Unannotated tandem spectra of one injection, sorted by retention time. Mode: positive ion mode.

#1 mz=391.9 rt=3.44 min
m/z;Abundance
148.9;9999
278.7;7587
166.7;4209
260.3;1899
112.4;409
278.0;243
279.7;207

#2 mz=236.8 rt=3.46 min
m/z;Abundance
219.7;9999
201.8;2355
191.8;1262
219.0;483
163.7;289
190.6;227

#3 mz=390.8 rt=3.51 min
m/z;Abundance
148.9;9999
278.7;6869
166.7;4794
260.4;1692
112.6;327
258.8;319
372.9;229
277.9;225

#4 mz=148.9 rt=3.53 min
m/z;Abundance
116.5;9999
134.5;6552
148.9;5371
120.6;2627
130.8;2510
138.4;1555
130.0;1349
104.8;1289
84.8;798
133.3;755
131.5;732

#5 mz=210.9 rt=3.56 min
m/z;Abundance
148.9;9999
166.9;6996
182.8;5576
210.8;3718
66.5;1655
153.1;1445
177.5;1444
192.7;1208
69.7;1045
94.8;546
149.9;474
154.8;416
126.8;311
110.4;276

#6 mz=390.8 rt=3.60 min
m/z;Abundance
148.9;9999
278.6;6855
166.7;4809
260.5;1402
259.8;419
277.6;333
112.6;259

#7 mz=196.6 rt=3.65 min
m/z;Abundance
163.6;9999
181.4;5122
168.8;1780
197.0;1361
178.7;1343
180.7;1193
164.6;782
177.6;685
162.8;597
182.4;576
160.8;446
112.9;438
123.0;400
140.6;285

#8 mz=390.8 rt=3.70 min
m/z;Abundance
148.9;9999
278.7;5717
166.7;4589
260.3;1839
277.9;582
258.9;217

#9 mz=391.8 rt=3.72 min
m/z;Abundance
148.9;9999
278.7;8251
166.7;5590
260.5;2220
259.7;514
112.6;316
277.9;284

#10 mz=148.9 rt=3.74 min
m/z;Abundance
116.6;9999
134.6;9335
148.8;4921
133.9;4853
138.6;4221
130.8;1771
80.6;1167
115.8;986
105.9;494
105.2;481
89.8;381
120.9;355
107.0;320
129.8;304

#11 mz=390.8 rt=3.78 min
m/z;Abundance
148.9;9999
278.7;7055
166.7;5288
260.4;1434
112.6;438
259.7;232

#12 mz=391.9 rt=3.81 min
m/z;Abundance
148.9;9999
278.7;7187
166.7;4611
260.4;1975
278.0;496
259.0;281
112.6;250

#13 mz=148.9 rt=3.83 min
m/z;Abundance
116.6;9999
134.5;9179
148.9;4506
133.4;3000
120.9;1490
130.6;1451
89.9;1334
102.6;1022
138.1;880
139.1;670
101.8;623
115.9;311
104.8;250

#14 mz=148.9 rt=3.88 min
m/z;Abundance
134.3;9999
116.5;9643
148.8;3442
120.6;3371
130.6;2036
132.6;1970
138.4;1669
133.3;1633
104.7;1437
92.6;1329
129.6;1278
115.9;1055
72.6;842
42.8;789

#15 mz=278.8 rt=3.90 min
m/z;Abundance
204.6;9999
166.7;5478
260.8;4353
148.9;3332
250.4;2031
203.9;1526
263.5;1418
268.5;904
190.7;662
264.6;303

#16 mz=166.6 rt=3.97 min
m/z;Abundance
152.6;9999
148.8;6049
134.5;5366
119.9;3755
104.8;1795
138.6;1537
120.7;1248
151.6;1135
94.7;1128
167.0;784
86.6;760
108.6;745
106.4;683
130.3;681

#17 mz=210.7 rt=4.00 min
m/z;Abundance
148.9;9999
166.8;7577
192.6;4218
182.8;2932
177.6;2306
124.9;1395
146.8;1311
150.1;925
211.0;880
196.5;863
120.5;823
169.0;749
195.4;588
86.0;540

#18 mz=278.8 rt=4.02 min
m/z;Abundance
204.7;9999
148.8;8197
166.8;5478
250.5;3647
203.6;2893
279.1;1918
260.3;1523
277.0;995
232.7;954
158.7;938
222.4;665
228.8;630
216.6;594
258.7;431

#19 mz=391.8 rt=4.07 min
m/z;Abundance
148.9;9999
278.7;7553
166.7;4043
260.4;2394
112.7;466
259.3;313
166.0;307
279.7;236

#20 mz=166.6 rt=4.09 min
m/z;Abundance
152.4;9999
138.8;3320
119.8;3134
148.8;2119
167.0;1723
130.8;1218
104.8;1121
147.8;827
80.7;721
134.7;663
106.0;652
162.6;652
119.2;639
149.8;457

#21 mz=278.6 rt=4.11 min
m/z;Abundance
204.7;9999
263.6;4553
260.6;4253
148.9;3969
231.8;2917
166.5;2676
278.8;1742
257.4;1666
215.5;1581
155.8;589
249.4;561
233.5;526
236.1;406
198.6;390

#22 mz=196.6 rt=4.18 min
m/z;Abundance
181.5;9999
163.6;9862
196.9;3906
178.7;3896
112.7;3698
169.0;2201
180.2;2025
182.2;826
164.6;823
140.7;614
150.4;602
90.3;532
180.8;499
152.9;451

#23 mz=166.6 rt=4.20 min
m/z;Abundance
152.4;9999
138.9;9223
166.9;3430
148.7;3257
134.6;2057
106.9;2023
148.0;1991
151.3;1405
119.9;1096
130.7;898
133.6;728
104.7;673
135.6;608
131.7;427

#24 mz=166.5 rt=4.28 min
m/z;Abundance
138.8;9999
152.5;9247
134.5;4216
148.5;3889
104.8;2895
149.6;2241
83.8;2059
166.8;1636
120.8;1329
119.8;1260
126.1;1070
124.9;1003
151.7;740
81.8;662

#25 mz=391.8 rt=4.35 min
m/z;Abundance
148.9;9999
278.7;7787
166.7;4541
260.4;2230
112.6;403
277.9;381
148.3;233
166.1;215

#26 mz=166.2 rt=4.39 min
m/z;Abundance
148.7;9999
138.8;6362
152.5;5112
119.8;3527
134.6;2700
137.7;2145
104.6;1914
166.1;1858
150.8;1743
147.7;1433
130.3;1215
133.5;1087
126.0;906
123.9;872

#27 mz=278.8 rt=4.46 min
m/z;Abundance
204.5;9999
166.7;3010
148.6;2817
193.0;964
162.2;915
264.1;799
242.8;662
197.7;638
249.7;589
165.7;562
248.7;460
278.9;403
250.8;384
268.6;351

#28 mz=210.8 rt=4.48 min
m/z;Abundance
148.9;9999
166.8;6825
182.9;3423
192.6;3017
140.8;1354
177.4;1194
122.9;1154
149.7;1069
211.1;1001
94.6;909
174.8;874
83.9;685
164.8;595
191.4;456

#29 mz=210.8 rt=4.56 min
m/z;Abundance
148.9;9999
166.8;5751
182.9;4118
210.7;1772
192.7;1543
149.9;1011
195.7;584
164.5;575
167.6;528
154.9;513
196.3;491
69.5;398
141.0;370
174.6;345

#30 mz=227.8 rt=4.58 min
m/z;Abundance
210.8;9999
168.7;1083
194.9;1078
228.1;1059
190.9;859
182.7;757
208.2;655
208.8;614
132.9;612
192.8;482
180.6;450
114.0;424
96.6;373
140.1;318

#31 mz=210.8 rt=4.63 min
m/z;Abundance
166.8;9999
148.7;9857
211.0;5078
182.7;4321
192.8;3056
193.8;2315
109.0;1265
177.7;1104
138.0;867
152.8;863
98.9;702
137.0;702
165.0;572
86.1;539

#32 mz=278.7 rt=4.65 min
m/z;Abundance
204.5;9999
148.9;3020
202.1;1998
166.4;1643
173.7;1188
222.8;973
250.0;838
264.6;815
176.9;561
224.4;528
205.8;504
208.5;500
260.1;355
252.5;323

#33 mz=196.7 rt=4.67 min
m/z;Abundance
163.6;9999
181.4;3974
112.8;3405
178.8;2018
196.8;1969
189.3;1319
180.3;1251
177.9;925
168.9;923
164.7;640
141.2;460
176.7;451
182.6;345
122.3;264

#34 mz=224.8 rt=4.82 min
m/z;Abundance
180.9;9999
206.6;2279
196.8;1693
177.9;1339
129.0;1167
225.1;1142
198.7;989
180.1;965
178.8;861
163.8;740
195.3;565
207.7;552
205.6;510
209.2;503

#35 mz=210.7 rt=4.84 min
m/z;Abundance
166.8;9999
148.9;5776
182.8;3545
193.0;3051
211.0;2434
192.2;2431
197.1;1103
178.7;827
149.9;794
136.7;772
85.6;766
132.9;664
167.5;617
124.3;593

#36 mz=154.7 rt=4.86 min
m/z;Abundance
136.7;9999
126.9;5712
112.9;5253
108.7;3393
94.5;2951
145.5;1512
122.6;1390
154.7;1367
140.6;1344
136.0;1305
66.6;1064
141.7;992
92.7;712
126.2;552

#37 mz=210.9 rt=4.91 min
m/z;Abundance
148.9;9999
166.9;5537
192.8;2583
210.9;2278
182.8;2129
168.5;1087
196.5;1044
94.9;988
85.7;886
177.4;823
84.0;812
181.3;677
151.0;656
202.6;563

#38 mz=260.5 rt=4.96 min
m/z;Abundance
242.8;9999
200.9;4899
241.0;3598
214.7;2854
223.7;2546
232.4;1926
140.9;1470
136.0;1365
228.5;1252
231.4;1127
260.7;1104
177.1;954
258.8;833
250.7;699

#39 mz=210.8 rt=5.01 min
m/z;Abundance
166.8;9999
148.7;9711
192.8;3115
183.0;3059
210.8;1296
166.0;1141
175.0;1085
184.7;682
196.3;673
139.7;637
182.3;609
168.6;590
200.6;581
150.8;486

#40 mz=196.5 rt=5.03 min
m/z;Abundance
163.6;9999
181.4;7753
180.5;2212
178.8;2204
112.8;1808
196.9;831
168.8;810
176.5;705
178.0;623
69.8;549
182.6;485
152.8;409
136.9;379
164.6;364

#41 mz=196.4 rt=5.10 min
m/z;Abundance
181.4;9999
163.6;9818
180.2;1004
69.7;808
168.9;704
178.8;622
164.7;557
112.7;478
151.4;268
126.4;222

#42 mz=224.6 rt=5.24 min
m/z;Abundance
180.9;9999
196.8;3593
206.7;3088
210.6;2079
178.8;1493
224.9;1471
177.6;1426
95.7;1219
189.2;1116
206.1;1089
109.0;1042
155.0;616
182.4;547
166.1;511

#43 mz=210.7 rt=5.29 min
m/z;Abundance
166.8;9999
148.8;8691
182.7;3632
211.0;2084
192.5;1294
149.6;1293
165.0;1261
195.2;1178
193.9;1119
180.8;1030
85.7;713
83.5;680
146.9;680
177.6;624

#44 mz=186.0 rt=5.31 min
m/z;Abundance
168.6;9999
166.9;7645
150.8;4875
138.6;2809
171.6;2337
186.1;2190
148.8;1882
170.1;1784
152.8;1418
109.6;1333
105.1;1322
157.1;909
140.9;887
96.6;810

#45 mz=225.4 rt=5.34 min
m/z;Abundance
180.8;9999
197.0;1514
225.1;875
128.6;873
170.9;774
206.9;689
198.6;611
174.9;460
211.6;419
96.6;395
182.0;337
188.9;259
190.8;230
149.2;214

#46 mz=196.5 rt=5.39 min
m/z;Abundance
181.4;9999
163.6;8031
178.7;1848
112.9;1086
180.5;683
191.4;596
168.0;578
162.9;508
154.0;466
164.7;458
168.9;436
177.8;255
136.7;254

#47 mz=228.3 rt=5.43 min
m/z;Abundance
210.6;9999
228.0;2834
167.1;1893
182.8;1479
150.8;966
219.7;906
209.7;840
192.9;539
213.8;536
109.3;483
199.4;229

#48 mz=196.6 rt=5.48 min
m/z;Abundance
181.4;9999
163.5;8402
178.8;2676
182.5;2491
112.9;2319
196.9;2262
168.8;1900
164.6;1379
177.9;1365
150.6;982
69.9;777
124.9;347
195.1;320
123.3;297

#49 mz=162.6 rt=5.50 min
m/z;Abundance
144.9;9999
105.0;6952
144.1;5410
162.2;5302
118.6;4257
106.5;4062
131.6;3571
114.4;3420
147.5;2839
88.7;2832
56.3;2512
130.5;1950
148.4;1584

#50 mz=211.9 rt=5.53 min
m/z;Abundance
166.8;9999
148.8;6913
182.8;4475
149.6;3386
179.7;2243
175.2;1767
212.0;1666
167.9;1526
164.6;1006
194.7;981
197.8;875
193.7;869
151.0;746
118.8;738

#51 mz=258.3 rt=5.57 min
m/z;Abundance
240.9;9999
258.0;4204
217.7;2529
194.6;1963
116.0;1869
239.6;1789
230.9;1431
200.4;1322
214.6;938
153.7;780
155.5;760
189.5;693
184.6;589
248.3;366

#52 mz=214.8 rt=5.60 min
m/z;Abundance
157.7;9999
196.3;4814
202.9;1455
200.6;1276
108.6;976
154.7;687
153.9;495
214.8;489
178.8;481
118.8;471
188.9;452
164.6;425
94.9;368
129.6;366

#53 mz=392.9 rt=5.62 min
m/z;Abundance
279.7;9999
148.9;8285
149.9;7011
166.7;5390
167.7;3647
278.5;3083
261.5;2204
276.8;1738
260.4;1512
280.8;1131
113.5;581
112.7;462
364.4;328
233.7;276

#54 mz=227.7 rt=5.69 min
m/z;Abundance
210.7;9999
208.8;5742
172.6;2112
124.7;2109
180.6;1576
108.8;1367
181.6;1294
209.7;1178
190.9;1152
195.6;1122
198.6;890
169.5;834
85.8;795
110.9;795

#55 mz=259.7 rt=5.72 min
m/z;Abundance
241.1;9999
224.7;3454
180.8;3444
196.9;2313
146.4;1477
195.5;1439
198.7;1329
170.9;1205
124.8;864
241.9;834
200.6;785
197.9;638
223.2;616
245.5;426

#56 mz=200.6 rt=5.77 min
m/z;Abundance
200.9;9999
126.5;6259
182.7;4912
172.6;4548
150.6;4357
154.7;3342
186.2;3235
144.9;2490
168.3;2412
181.7;2206
167.3;1435
163.3;1328
164.8;1290
142.5;1225

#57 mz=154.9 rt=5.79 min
m/z;Abundance
136.8;9999
126.6;7944
108.8;2345
112.7;2330
96.6;1734
110.6;1529
118.3;1371
154.5;1172
137.6;973
153.2;831
58.7;644
140.7;552
94.8;547

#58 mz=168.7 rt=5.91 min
m/z;Abundance
150.6;9999
108.7;3122
140.4;1594
154.2;1411
168.8;937
98.7;608
104.7;583
131.1;565
151.4;513
80.9;506
122.9;447
137.0;441
132.5;427
141.2;376

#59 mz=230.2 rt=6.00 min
m/z;Abundance
212.8;9999
212.0;3466
200.9;1673
154.7;1538
149.2;1506
177.1;699
184.9;402

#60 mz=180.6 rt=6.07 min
m/z;Abundance
162.7;9999
166.5;4616
148.5;3589
151.9;1687
120.8;1577
153.0;1467
180.8;1229
82.5;1097
135.9;934
165.3;757
117.5;622
161.5;613
123.0;599
147.3;509

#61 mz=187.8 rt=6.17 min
m/z;Abundance
145.9;9999
170.8;4768
187.9;3628
143.9;3261
145.3;1799
168.7;1764
169.8;1503
146.8;972
173.4;807
157.1;685
165.9;613
154.7;596
131.4;528
127.3;461

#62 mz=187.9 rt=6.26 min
m/z;Abundance
145.9;9999
187.8;4030
170.6;2929
146.9;2394
155.0;1299
177.6;954
155.7;554
159.1;550
144.0;485
168.4;443
169.4;421
148.1;395
150.8;382
173.7;357

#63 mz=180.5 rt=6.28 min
m/z;Abundance
162.9;9999
148.7;5058
152.8;2981
147.7;2849
122.9;2524
104.8;1162
122.0;1084
164.8;939
134.7;939
162.2;904
119.8;737
138.8;547
150.8;420

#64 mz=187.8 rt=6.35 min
m/z;Abundance
145.8;9999
170.0;2632
168.9;2406
154.6;2280
170.8;1876
126.3;1435
141.8;817
172.5;456
72.5;372
152.6;353
188.0;259
110.7;223
151.8;214

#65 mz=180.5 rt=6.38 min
m/z;Abundance
162.7;9999
148.7;5195
104.7;3291
165.9;3191
92.6;2632
153.0;2346
161.7;1887
122.6;1839
149.6;1409
147.9;1197
166.8;1027
70.9;983
134.9;944
124.0;834

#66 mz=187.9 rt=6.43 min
m/z;Abundance
145.8;9999
187.9;5859
170.7;5209
159.7;1515
168.8;1318
101.8;1146
172.4;522
169.7;466
141.4;351
130.9;309
173.7;295
174.8;271

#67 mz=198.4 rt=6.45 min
m/z;Abundance
180.8;9999
198.1;5043
179.8;3855
85.8;2246
113.9;1582
162.9;1490
99.9;968
124.6;867
196.3;861
166.9;808
165.5;760
187.4;578
96.9;416
154.6;390

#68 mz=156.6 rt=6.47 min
m/z;Abundance
138.7;9999
156.9;3122
112.1;1837
124.7;1714
78.7;1677
57.8;1559
56.6;1556
127.7;1268
109.9;1070
85.7;1052
110.7;1044
119.4;660
83.5;654
137.8;288

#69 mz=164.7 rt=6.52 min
m/z;Abundance
132.5;9999
133.5;9662
131.7;7035
104.9;6420
149.5;6332
150.3;4809
119.4;3115
127.9;1523
120.7;1481
134.6;1406
117.6;934
118.8;830
113.3;716
136.7;627

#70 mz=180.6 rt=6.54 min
m/z;Abundance
162.8;9999
148.5;4050
166.4;3813
122.8;3220
152.9;2365
104.8;1870
139.0;901
181.0;839
144.2;727
151.9;660
161.0;474
95.5;397
175.7;371
151.3;331

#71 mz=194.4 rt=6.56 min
m/z;Abundance
179.5;9999
161.6;9242
176.6;2822
180.4;2566
167.2;1476
194.0;1230
148.6;1025
165.3;1001
116.5;583
69.7;566
110.8;474
150.7;377
132.5;233

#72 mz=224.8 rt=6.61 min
m/z;Abundance
180.8;9999
224.7;2932
206.8;2610
196.8;2323
128.7;757
192.9;739
178.8;590
95.7;565
191.4;544
188.2;527
122.8;471
179.7;331
214.6;300
178.0;280

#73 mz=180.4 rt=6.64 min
m/z;Abundance
162.7;9999
122.8;3374
148.7;2463
166.6;1816
180.7;1360
104.8;1238
153.0;1172
148.1;540
134.9;521
92.7;459
95.6;420
167.6;333
104.2;251

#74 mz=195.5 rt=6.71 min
m/z;Abundance
180.6;9999
176.6;6782
162.7;4797
132.8;4660
181.2;4194
163.6;3662
150.9;2719
88.7;2307
120.6;1404
178.7;881
133.5;810
138.8;519
148.6;420
177.3;354

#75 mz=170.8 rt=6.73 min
m/z;Abundance
152.8;9999
125.7;7319
142.8;5351
71.8;3652
170.8;2484
85.8;2436
138.9;2373
124.5;1941
151.5;1238
84.6;975
135.1;862
155.7;851
68.8;784
80.9;754

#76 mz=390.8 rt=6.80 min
m/z;Abundance
148.9;9999
278.7;6865
166.7;4465
260.4;2063
259.6;360
112.7;331

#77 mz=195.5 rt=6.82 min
m/z;Abundance
176.6;9999
180.7;7341
132.8;6954
163.6;6273
162.8;5899
88.9;5204
110.7;4076
148.7;3644
179.6;3134
166.9;3027
150.6;2435
178.8;2226
181.6;1900

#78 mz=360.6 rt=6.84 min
m/z;Abundance
288.9;9999
116.0;4953
338.0;4724
190.4;4455
234.9;4397
250.9;4052
342.0;3813
303.5;3152
238.7;2138
360.4;1979
146.9;1675
155.6;1532
261.9;1523
336.7;1521

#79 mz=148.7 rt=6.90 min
m/z;Abundance
116.4;9999
148.9;5849
134.3;5703
129.9;1549
104.6;1454
120.7;1229
82.6;1227
130.5;1192
101.9;818
136.8;690
111.2;648
87.3;403
131.4;384
138.8;372

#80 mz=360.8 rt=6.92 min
m/z;Abundance
289.6;9999
116.0;6645
324.6;5912
250.7;3154
224.2;2910
332.6;2756
314.5;2632
351.5;2539
319.0;2436
252.8;2145
308.9;2092
354.7;1974
160.4;1952
273.6;1825

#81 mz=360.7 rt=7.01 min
m/z;Abundance
248.2;9999
351.7;8373
289.2;7509
305.7;5170
115.6;4465
312.2;3916
327.8;3728
330.4;3405
336.5;3274
165.8;3188
233.9;2636
287.6;2597
252.7;2553
324.7;2323

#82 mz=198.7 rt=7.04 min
m/z;Abundance
180.6;9999
165.9;4345
184.5;4196
85.6;2030
166.8;1893
162.8;1787
114.1;1499
161.6;1457
133.5;1148
96.6;965
169.8;960
98.7;936
153.7;817
182.0;747

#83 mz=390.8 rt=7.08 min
m/z;Abundance
148.9;9999
278.7;6508
166.7;4174
260.4;1112
278.1;544
112.5;350
166.0;263
259.2;203

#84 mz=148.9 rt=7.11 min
m/z;Abundance
116.5;9999
134.0;4152
134.7;3091
149.0;2226
104.7;1816
138.4;1767
130.2;1730
130.9;1654
76.9;1093
115.4;232

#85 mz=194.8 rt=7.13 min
m/z;Abundance
179.6;9999
176.8;3015
166.8;1894
161.5;1658
180.2;1589
194.9;1356
162.8;1248
132.7;953
158.8;937
124.5;720
120.9;701
184.7;665
148.6;352
128.8;298

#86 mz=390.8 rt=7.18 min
m/z;Abundance
148.9;9999
278.6;6108
166.7;4001
260.6;1187
259.9;594
166.1;547
112.6;286
120.9;253
259.0;222
277.6;213

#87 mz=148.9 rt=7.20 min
m/z;Abundance
116.6;9999
134.5;9691
148.9;4126
113.6;2790
120.4;2140
129.7;1952
138.6;1837
133.8;1798
121.0;1221
104.9;818
130.8;737
102.0;593
84.8;540
117.7;333

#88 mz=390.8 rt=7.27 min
m/z;Abundance
148.9;9999
278.6;7714
166.7;4980
260.4;1961
112.6;338
259.4;302
166.0;273
121.0;236

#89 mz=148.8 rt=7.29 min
m/z;Abundance
116.6;9999
130.3;7572
134.3;6020
149.2;3564
120.8;2510
134.9;2408
132.1;1793
104.4;1664
107.1;1401
133.3;1180
138.6;1132
72.8;906
137.8;763

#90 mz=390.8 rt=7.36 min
m/z;Abundance
148.9;9999
278.6;7802
166.7;4819
260.4;1560
112.6;633

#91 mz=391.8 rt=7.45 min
m/z;Abundance
148.9;9999
278.7;7031
166.6;5175
260.3;1683
112.5;431
277.5;216

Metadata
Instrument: LCQ Advantage
Preparation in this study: Culture extracts fractionated into seven fractions (A-G), each run in triplicate; LC-MS/MS on an LCQ Advantage ion trap.
Study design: Pseudomonas aeruginosa PA14 was grown with or without the bile acid taurolithocholic acid (TLCA) to see how it alters specialized metabolism. Extracts were separated into fractions A-G and analysed by tandem MS, with media-only and media plus TLCA controls.
Sample: treatment: taurolithocholic acid (TLCA); run type: medium control
Study: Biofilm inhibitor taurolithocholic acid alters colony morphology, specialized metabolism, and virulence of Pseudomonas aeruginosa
